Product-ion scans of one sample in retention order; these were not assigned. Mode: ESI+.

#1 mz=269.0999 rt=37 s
137.046 <12>
147.059 <13>
158.172 <6>
224.130 <7>
237.074 <7>
250.880 <13>
269.100 <100>

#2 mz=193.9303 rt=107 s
58.066 <34>
107.049 <5>
111.968 <3>
135.044 <100>
170.914 <9>
188.925 <20>
193.930 <14>

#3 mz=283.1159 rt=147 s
63.061 <5>
69.970 <5>
89.120 <5>
193.981 <6>
265.105 <15>
267.971 <7>
283.115 <100>

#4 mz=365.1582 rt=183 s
91.912 <6>
220.009 <9>
276.073 <13>
293.081 <8>
347.149 <10>
365.157 <100>

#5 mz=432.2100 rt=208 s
53.982 <9>
91.988 <11>
432.207 <100>

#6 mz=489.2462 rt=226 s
184.074 <10>
207.002 <7>
443.039 <7>
489.253 <100>

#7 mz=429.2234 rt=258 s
107.049 <83>
150.038 <86>
368.281 <100>

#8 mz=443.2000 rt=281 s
52.026 <2>
73.055 <2>
135.043 <2>
141.150 <2>
225.247 <2>
319.114 <2>
443.204 <100>

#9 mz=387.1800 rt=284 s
67.055 <6>
71.086 <11>
81.070 <7>
86.060 <6>
91.054 <7>
93.070 <7>
99.081 <8>
107.049 <10>
107.086 <8>
115.039 <4>
121.065 <6>
125.096 <5>
131.086 <7>
145.065 <4>
147.081 <7>
175.113 <5>
217.122 <6>
263.089 <6>
308.259 <11>
326.200 <5>
369.167 <8>
387.177 <100>

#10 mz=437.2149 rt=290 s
109.026 <9>
109.089 <5>
112.860 <5>
121.846 <5>
123.005 <11>
145.906 <5>
179.105 <8>
184.073 <7>
290.853 <6>
293.100 <9>
419.206 <11>
437.214 <100>

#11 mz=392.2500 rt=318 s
79.054 <11>
81.070 <8>
93.070 <13>
105.070 <8>
129.054 <6>
131.085 <5>
132.038 <5>
149.096 <10>
294.753 <5>
373.198 <8>
392.253 <100>

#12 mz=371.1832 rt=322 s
67.055 <5>
105.997 <6>
129.069 <8>
140.954 <6>
147.081 <8>
203.104 <8>
280.813 <31>
290.992 <7>
309.154 <6>
313.940 <8>
353.143 <8>
371.184 <100>

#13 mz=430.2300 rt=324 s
217.808 <11>
292.737 <13>
367.288 <14>
430.229 <100>

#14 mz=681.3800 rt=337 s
115.847 <6>
131.000 <28>
143.001 <7>
157.016 <8>
158.996 <46>
170.995 <29>
173.010 <14>
174.990 <54>
182.217 <7>
184.075 <7>
185.011 <17>
189.006 <94>
199.026 <34>
203.021 <38>
211.027 <8>
213.042 <33>
220.940 <7>
247.049 <10>
265.058 <9>
273.063 <10>
285.062 <26>
326.928 <7>
351.146 <75>
358.182 <7>
369.157 <100>
369.197 <9>
387.169 <39>
579.660 <8>

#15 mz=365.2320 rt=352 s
67.055 <9>
71.086 <29>
81.070 <8>
83.050 <8>
85.065 <31>
91.054 <13>
95.049 <11>
99.081 <19>
101.060 <8>
105.070 <11>
107.049 <8>
111.044 <32>
127.075 <17>
129.055 <16>
131.086 <8>
151.112 <9>
171.117 <8>
177.091 <8>
189.128 <12>
191.143 <8>
199.112 <10>
201.092 <11>
207.138 <9>
217.123 <9>
235.133 <16>
315.196 <10>
347.221 <9>
365.230 <100>

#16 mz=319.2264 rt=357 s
55.055 <10>
67.055 <30>
69.070 <23>
71.086 <20>
79.055 <30>
81.070 <30>
91.055 <13>
93.070 <38>
95.086 <30>
99.080 <19>
105.070 <29>
107.086 <21>
117.070 <26>
119.086 <28>
121.065 <37>
121.101 <22>
131.086 <22>
143.086 <11>
145.102 <22>
147.080 <12>
157.101 <21>
171.117 <11>
185.132 <10>
189.164 <22>
217.159 <26>
283.206 <27>
301.215 <73>
319.225 <100>

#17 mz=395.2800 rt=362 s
66.967 <6>
71.086 <6>
85.029 <12>
107.908 <6>
131.092 <6>
184.074 <8>
194.769 <6>
212.818 <6>
395.276 <100>

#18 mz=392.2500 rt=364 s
55.018 <7>
59.033 <7>
73.949 <5>
78.967 <5>
83.086 <6>
91.054 <8>
93.070 <7>
225.111 <7>
259.779 <7>
321.698 <6>
370.018 <8>
392.249 <100>

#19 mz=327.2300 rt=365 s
55.055 <6>
67.054 <12>
69.070 <10>
81.070 <7>
94.976 <7>
95.086 <10>
109.101 <9>
121.101 <12>
129.070 <15>
131.086 <11>
133.101 <13>
143.086 <10>
145.101 <10>
155.086 <7>
157.102 <7>
171.117 <25>
185.132 <10>
199.148 <12>
229.160 <8>
250.284 <7>
263.891 <8>
275.266 <7>
309.222 <11>
317.095 <7>
327.232 <100>

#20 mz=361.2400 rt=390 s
79.055 <8>
81.070 <9>
91.054 <6>
92.992 <6>
93.070 <11>
95.085 <8>
129.070 <8>
133.101 <6>
147.116 <10>
149.009 <7>
197.081 <12>
223.180 <7>
319.195 <7>
361.235 <100>

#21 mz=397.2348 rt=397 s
68.987 <2>
71.975 <3>
72.881 <2>
76.100 <2>
84.051 <3>
119.086 <15>
184.074 <4>
320.770 <3>
379.314 <4>
397.235 <100>

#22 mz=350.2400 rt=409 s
67.055 <9>
81.070 <11>
83.086 <10>
99.080 <15>
162.945 <9>
209.115 <21>
342.136 <11>
350.236 <100>

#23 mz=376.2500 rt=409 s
79.899 <3>
335.191 <6>
353.200 <28>
376.254 <100>

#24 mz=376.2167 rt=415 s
69.012 <3>
76.915 <3>
183.041 <4>
184.074 <3>
335.190 <32>
353.200 <100>
354.204 <14>
371.209 <37>

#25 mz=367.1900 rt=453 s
116.972 <34>
116.985 <24>
131.000 <25>
140.000 <16>
143.001 <15>
145.016 <19>
148.962 <6>
155.976 <4>
157.016 <7>
158.995 <32>
169.053 <7>
170.995 <19>
173.011 <57>
174.990 <62>
177.006 <39>
181.053 <19>
185.010 <8>
187.027 <22>
189.006 <64>
191.021 <15>
199.026 <8>
203.021 <19>
285.137 <19>
303.146 <100>
304.150 <6>
321.157 <70>
326.163 <7>
339.169 <23>

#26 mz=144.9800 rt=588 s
62.930 <15>
103.956 <11>
121.966 <100>

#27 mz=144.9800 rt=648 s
62.930 <18>
103.956 <11>
121.966 <100>

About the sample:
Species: Mus musculus
Acquired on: Q Exactive
Sex: female
Method: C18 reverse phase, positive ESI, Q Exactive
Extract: methanol-water (1:1)
Material: kidney
Study: ABX 3D Mouse Plates 17-21
Repository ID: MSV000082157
